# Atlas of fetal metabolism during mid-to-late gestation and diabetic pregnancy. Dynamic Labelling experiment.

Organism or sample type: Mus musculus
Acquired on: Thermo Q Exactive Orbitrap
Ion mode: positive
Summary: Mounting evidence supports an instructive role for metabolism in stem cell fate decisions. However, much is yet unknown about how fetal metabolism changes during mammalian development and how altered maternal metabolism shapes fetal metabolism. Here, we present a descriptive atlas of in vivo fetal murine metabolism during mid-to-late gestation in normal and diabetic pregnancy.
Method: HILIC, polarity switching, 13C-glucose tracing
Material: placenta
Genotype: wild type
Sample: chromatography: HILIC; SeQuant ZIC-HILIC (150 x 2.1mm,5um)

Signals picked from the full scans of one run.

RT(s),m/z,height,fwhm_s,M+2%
411,348.0877,8.3e4,12,-
411,386.0438,8.1e4,12,-
411,288.0737,7.7e4,12,-
411,219.1332,6.5e4,19,-
411,114.0549,5.0e4,25,-
411,439.9739,4.9e4,12,-
411,147.0815,3.0e4,12,-
411,219.0259,1.9e4,25,-
411,130.0860,1.5e4,32,-
411,724.0507,1.3e4,12,-
411,80.9542,1.1e4,29,-
411,187.1259,1.1e4,25,-
411,228.1950,1.0e4,22,-
411,199.1688,8.7e3,19,-
411,151.0960,8.6e3,22,-
413,92.0167,5.2e4,18,-
413,174.0869,4.8e4,15,-
413,250.1493,4.6e4,19,-
413,172.0599,4.3e4,12,-
413,346.0446,4.3e4,12,-
413,252.1432,3.9e4,19,-
413,112.1162,2.3e4,29,-
417,194.1171,1.6e4,32,-
420,473.1175,8.0e4,30,-
420,283.1088,6.8e4,19,-
420,86.0514,6.7e4,25,-
420,231.1442,5.1e4,15,-
420,400.0376,4.0e4,25,-
420,370.0507,3.6e4,12,-
420,98.9831,3.5e4,12,-
423,940.8836,8.0e4,30,-
423,124.9984,8.0e4,19,-
423,507.1517,7.8e4,28,-
423,214.9473,6.4e4,19,-
423,940.9831,5.5e4,25,-
423,262.1015,3.9e4,12,-
423,71.0726,3.8e4,16,-
423,71.0720,2.5e4,13,-
426,259.1066,7.9e4,25,-
429,152.0214,8.6e4,16,-
429,941.0844,6.5e4,21,-
429,172.0302,5.8e4,12,-
429,299.0746,4.5e4,22,-
429,130.1589,3.1e4,69,-
432,87.0789,8.2e4,18,-
432,132.0954,7.7e4,12,-
432,291.9735,7.0e4,28,-
432,471.1013,6.9e4,12,-
432,127.0323,6.8e4,25,-
432,290.0322,5.1e4,15,-
432,367.1488,2.5e4,19,-
435,252.0628,6.9e4,12,-
435,224.0610,5.0e4,15,-
435,231.0928,4.6e4,18,-
435,287.0086,4.1e4,12,-
435,275.9996,2.8e4,25,-
438,247.9113,8.2e4,12,-
438,193.9820,7.8e4,9,-
438,479.1374,6.8e4,9,-
438,74.0241,5.9e4,9,-
438,203.0476,5.2e4,9,-
438,173.0916,4.4e4,15,-
438,351.0671,4.3e4,40,-
438,146.1172,3.7e4,55,-
438,98.0602,2.2e4,25,-
441,158.0444,9.1e4,9,-
441,189.1227,6.9e4,21,-
441,228.0737,5.1e4,15,-
441,200.9111,5.0e4,25,-
441,190.0702,4.8e4,12,-
441,85.0481,4.3e4,12,-
441,136.0210,4.0e4,72,-
441,181.9611,3.4e4,15,-
444,86.0968,5.3e4,34,-
444,98.9842,3.9e4,21,-
444,246.1801,2.8e4,12,-
444,412.1110,2.4e4,19,-
444,184.0886,2.3e4,29,-
444,483.1087,2.0e4,15,-
444,271.1024,9.8e3,22,-
447,243.9798,7.1e4,25,-
447,384.1131,6.2e4,12,-
447,198.0519,6.0e4,15,-
447,238.0443,4.6e4,15,-
447,160.9665,4.6e4,52,-
447,147.0890,2.8e4,16,-
447,425.0423,2.2e4,19,-
447,113.1091,1.3e4,193,-
447,93.0652,9.2e3,42,-
447,174.0872,8.6e3,32,-
447,140.9171,8.5e3,16,-
450,198.9221,4.4e4,25,-
450,112.9998,4.0e4,16,-
450,184.0594,3.9e4,23,-
450,100.0217,2.8e4,13,-
450,340.0180,2.8e4,9,-
450,184.0444,2.5e4,25,-
450,315.9502,2.2e4,25,-
450,128.0816,2.0e4,16,-
450,425.1065,1.3e4,19,-
450,290.2675,1.1e4,36,-
450,286.1495,1.0e4,16,-
450,139.1226,7.2e3,286,-
450,170.0922,5.2e3,30,-
454,367.1377,8.4e4,25,-
454,433.1150,7.9e4,25,-
454,106.0863,7.2e4,16,-
454,86.0968,6.0e4,13,-
454,395.1594,5.2e4,32,-
454,146.9814,2.9e4,22,-
454,299.9762,2.4e4,25,-
454,224.0324,1.7e4,22,-
454,300.0053,1.7e4,29,-
454,120.1018,1.5e4,88,-
454,112.8957,1.4e4,32,-
454,288.0053,1.2e4,22,-
454,80.9731,1.1e4,25,-
454,397.8952,9.3e3,13,-
454,150.0756,9.2e3,16,-
454,228.0058,8.9e3,30,-
454,324.0441,8.8e3,27,-
454,139.1113,8.4e3,36,-
454,80.0498,6.9e3,154,-
457,184.0620,8.7e4,31,-
457,461.1368,5.6e4,42,20
457,244.0101,5.2e4,31,-
457,184.0998,3.5e4,28,-
457,405.0933,2.3e4,13,-
457,228.0362,1.4e4,32,-
457,417.1412,1.1e4,30,-
457,254.0436,9.5e3,42,-
457,184.2723,9.2e3,16,-
457,128.1068,8.1e3,23,-
457,213.1592,8.0e3,22,-
457,166.0625,7.6e3,19,-
460,176.0549,8.0e4,16,-
460,158.0444,6.1e4,13,-
460,205.0813,5.4e4,27,-
460,95.0857,5.1e4,337,-
460,374.0943,4.8e4,22,-
460,252.0628,4.2e4,16,-
460,203.0475,3.8e4,16,-
460,195.0019,3.2e4,13,-
460,140.0103,2.9e4,13,-
460,161.1280,2.8e4,16,-
460,482.1959,1.7e4,16,-
460,232.9580,1.6e4,17,-
460,128.0704,1.5e4,26,-
460,358.1203,1.2e4,19,-
460,176.0304,1.0e4,20,-
460,315.1570,8.6e3,16,-
460,131.0812,7.1e3,13,-
463,238.0912,3.7e4,23,-
463,335.0624,2.8e4,26,-
463,164.0911,2.5e4,16,-
463,276.0469,2.3e4,23,-
463,255.0635,2.0e4,13,-
463,200.8931,1.8e4,36,-
463,146.1648,1.7e4,49,-
463,212.0789,1.7e4,69,-
463,162.0861,1.1e4,13,-
463,146.0808,7.7e3,160,-
463,117.0739,6.3e3,27,-
463,158.0921,5.5e3,17,-
466,560.0765,8.7e4,23,-
466,113.0709,7.5e4,20,-
466,264.0385,4.6e4,24,-
466,205.9991,4.5e4,17,-
466,549.0503,4.0e4,20,-
466,198.0840,3.9e4,17,-
466,378.0694,3.8e4,24,-
466,245.0602,3.4e4,24,-
466,191.0656,3.1e4,13,-
466,360.0593,2.5e4,17,-
466,190.0251,2.4e4,17,-
466,115.0866,2.4e4,20,-
466,565.0237,2.3e4,10,-
466,114.0549,2.1e4,27,-
466,308.0625,1.9e4,17,-
466,361.1816,1.9e4,20,-
466,363.1351,1.6e4,14,-
466,431.0710,1.3e4,17,-
466,133.0969,1.2e4,13,-
466,145.0604,1.1e4,27,-
466,184.9193,9.1e3,14,-
466,156.0733,6.7e3,37,-
466,172.0961,5.4e3,17,-
466,335.1950,5.3e3,30,-
470,175.1073,7.6e4,17,-
470,118.0559,3.2e4,14,-
470,533.0762,2.2e4,17,-
470,135.0220,2.1e4,14,-
470,266.8644,1.7e4,20,-
470,116.1434,1.6e4,20,-
470,146.9251,1.2e4,36,-
470,272.1707,1.1e4,36,-
470,187.0182,7.4e3,34,-
473,278.1236,8.6e4,20,-
473,97.0286,5.6e4,27,-
473,118.0653,5.5e4,17,-
473,212.0829,4.1e4,66,-
473,284.0518,3.7e4,21,-
473,282.1170,2.8e4,20,-
473,249.9979,2.8e4,10,-
473,347.0236,1.8e4,17,-
473,231.9874,1.7e4,14,-
473,213.0149,1.5e4,31,-
473,250.8908,1.1e4,14,-
473,302.0623,1.1e4,27,-
473,158.1646,5.8e3,30,-
477,128.9533,5.4e4,24,-
477,216.0136,3.7e4,20,-
477,100.0506,3.7e4,17,-
477,668.0236,3.7e4,10,-
477,189.0975,2.8e4,17,-
477,134.0808,2.0e4,24,-
477,152.0216,2.0e4,14,-
477,279.0466,1.8e4,40,-
477,72.0561,1.6e4,14,-
477,257.0412,1.6e4,20,-
477,320.0726,1.3e4,17,-
477,546.2002,1.3e4,47,-
477,269.0758,1.2e4,14,-
477,374.1192,7.2e3,20,-
480,209.0681,7.5e4,20,-
480,646.0419,6.5e4,17,-
480,144.0651,5.6e4,24,-
480,405.0076,5.5e4,24,-
480,584.1563,5.3e4,20,-
480,168.0650,3.8e4,24,-
480,652.0496,3.5e4,14,-
480,239.0307,3.4e4,24,-
480,218.1492,2.7e4,17,-
480,246.1552,2.4e4,20,-
480,123.0438,1.8e4,24,-
480,457.1663,1.7e4,17,-
480,239.9191,1.6e4,13,-
480,246.0785,1.5e4,40,-
480,126.0548,1.5e4,30,-
480,445.1626,1.5e4,27,-
480,422.0339,1.3e4,20,-
480,306.0472,1.3e4,24,-
480,625.1128,1.1e4,17,-
480,428.1744,9.5e3,14,-
480,178.0582,8.5e3,14,-
480,263.0729,8.3e3,17,-
480,96.0446,8.1e3,31,-
480,89.1076,7.3e3,49,-
480,111.0441,6.6e3,195,-
480,120.0806,6.1e3,73,-
483,223.9452,3.5e4,13,-
483,207.9715,3.1e4,13,-
483,771.0857,2.5e4,17,-
483,217.9373,2.2e4,13,-
483,637.1335,1.9e4,20,-
483,163.0601,1.4e4,31,-
483,193.0940,1.4e4,30,-
483,190.1818,1.1e4,218,-
483,127.0387,8.4e3,24,-
483,202.0892,6.3e3,20,-
487,201.9637,8.1e4,30,-
487,164.0734,6.9e4,17,-
487,360.1484,6.8e4,27,-
487,325.1116,3.9e4,27,-
487,568.1824,3.5e4,27,-
487,353.0608,3.3e4,10,-
487,245.0411,2.8e4,30,-
487,235.0914,2.7e4,27,-
487,72.0813,2.2e4,62,-
487,342.9819,2.0e4,23,-
487,321.0000,1.9e4,20,-
487,248.1592,1.4e4,17,-
487,181.9798,1.4e4,20,-
487,140.9110,1.2e4,17,-
487,375.0943,1.1e4,23,-
487,167.9792,9.0e3,23,-
487,157.0734,6.5e3,27,-
487,283.1739,5.0e3,34,-
490,365.1038,7.3e4,20,-
490,172.0712,6.7e4,20,-
490,749.1048,5.0e4,20,-
490,465.9905,2.5e4,20,-
490,798.6804,2.2e4,39,-
490,878.7482,2.0e4,42,-
490,878.5473,1.6e4,23,-
490,264.0888,1.4e4,17,-
490,319.1598,1.4e4,13,-
490,890.1228,1.4e4,14,-
490,231.0256,1.3e4,20,-
490,393.1180,1.2e4,53,-
490,742.9613,1.2e4,23,-
490,276.1655,1.1e4,27,-
490,85.0287,8.4e3,20,-
490,133.0493,8.2e3,16,-
493,298.0956,9.0e4,20,-
493,130.1588,6.8e4,23,-
493,798.9532,4.5e4,33,-
493,182.0572,3.3e4,17,-
493,799.1354,3.2e4,39,-
493,810.5036,2.9e4,33,-
493,402.1529,2.5e4,13,-
493,468.0266,2.1e4,23,-
493,546.0265,1.9e4,17,-
493,180.0865,1.8e4,23,-
493,143.0231,1.5e4,20,-
493,469.1039,1.3e4,13,-
493,732.7083,1.3e4,43,-
493,732.7909,1.3e4,36,-
493,272.0875,1.1e4,20,-
493,212.1110,1.1e4,66,-
493,732.1229,1.1e4,36,-
493,891.3528,9.7e3,36,-
493,166.1070,6.1e3,97,-
493,215.1019,5.2e3,36,-
493,420.3172,5.1e3,23,-
493,226.1065,4.8e3,30,-
497,569.0533,9.2e4,20,-
497,353.1126,9.2e4,16,-
497,308.0897,8.0e4,36,-
497,212.1050,7.0e4,52,-
497,327.0078,6.3e4,30,-
497,262.1023,5.8e4,16,-
497,446.0444,5.3e4,20,-
497,424.0628,5.2e4,20,-
497,799.0447,4.9e4,36,-
497,148.0712,4.7e4,17,-
497,205.0344,4.7e4,23,-
497,223.0737,4.4e4,16,-
497,212.1028,4.2e4,56,-
497,798.8618,3.9e4,43,-
497,161.9922,3.6e4,27,-
497,798.7713,3.5e4,36,-
497,112.1148,3.3e4,59,-
497,732.3741,3.2e4,33,-
497,220.0029,3.2e4,16,-
497,245.0733,2.8e4,17,-
497,230.1857,2.7e4,17,-
497,878.6492,2.4e4,36,-
497,221.0762,2.4e4,23,-
497,315.0785,2.4e4,32,-
497,124.9373,2.3e4,66,-
497,591.0350,2.2e4,20,-
497,732.2069,2.2e4,36,-
497,112.1161,2.1e4,117,-
497,587.0629,2.0e4,16,-
497,357.0541,1.9e4,16,-
497,565.0812,1.8e4,13,-
497,891.6534,1.7e4,30,-
497,420.1611,1.6e4,17,-
497,710.0727,1.5e4,16,-
497,798.5878,1.5e4,36,-
497,799.3177,1.5e4,20,-
497,976.0520,1.3e4,29,-
497,248.0869,1.3e4,17,-
497,732.0540,1.3e4,16,-
497,743.1295,1.2e4,39,-
497,343.0106,1.2e4,13,-
497,676.2684,1.1e4,33,-
497,891.5548,1.1e4,39,-
497,212.1274,9.8e3,29,-
497,290.1446,9.5e3,13,-
497,148.0793,9.4e3,42,-
497,444.9585,9.0e3,13,-
497,137.0647,7.0e3,93,-
497,220.1813,6.5e3,42,-
497,183.1010,6.4e3,90,-
497,232.1171,6.3e3,76,-
497,397.1466,6.0e3,13,-
497,140.1066,5.3e3,23,-
500,639.1218,4.8e4,20,-
500,144.9817,4.2e4,286,-
500,268.1017,4.0e4,17,-
500,799.2273,2.2e4,36,-
500,349.0530,2.0e4,19,-
500,976.1654,1.9e4,26,-
500,422.2224,1.8e4,16,-
500,253.0074,1.8e4,23,-
500,262.1382,1.7e4,20,-
500,810.4115,1.5e4,42,-
500,976.2758,1.4e4,36,-
500,799.4090,1.1e4,29,-
500,976.4976,1.1e4,33,-
500,878.3451,6.1e3,23,-
503,137.0454,4.5e4,23,-
503,732.4572,2.8e4,33,-
503,732.2907,2.2e4,43,-
503,878.9484,1.5e4,26,-
503,321.9215,9.5e3,29,-
503,810.8670,7.9e3,42,-
503,154.0438,5.3e3,16,-
507,152.0701,4.9e4,26,-
507,147.1123,3.0e4,23,-
507,283.9660,2.7e4,26,-
507,305.9477,2.7e4,29,-
507,191.0656,2.3e4,19,-
507,482.1954,1.4e4,19,-
507,198.0754,1.4e4,19,-
507,337.1518,1.3e4,19,-
507,403.9244,1.1e4,19,-
507,304.1601,9.8e3,26,-
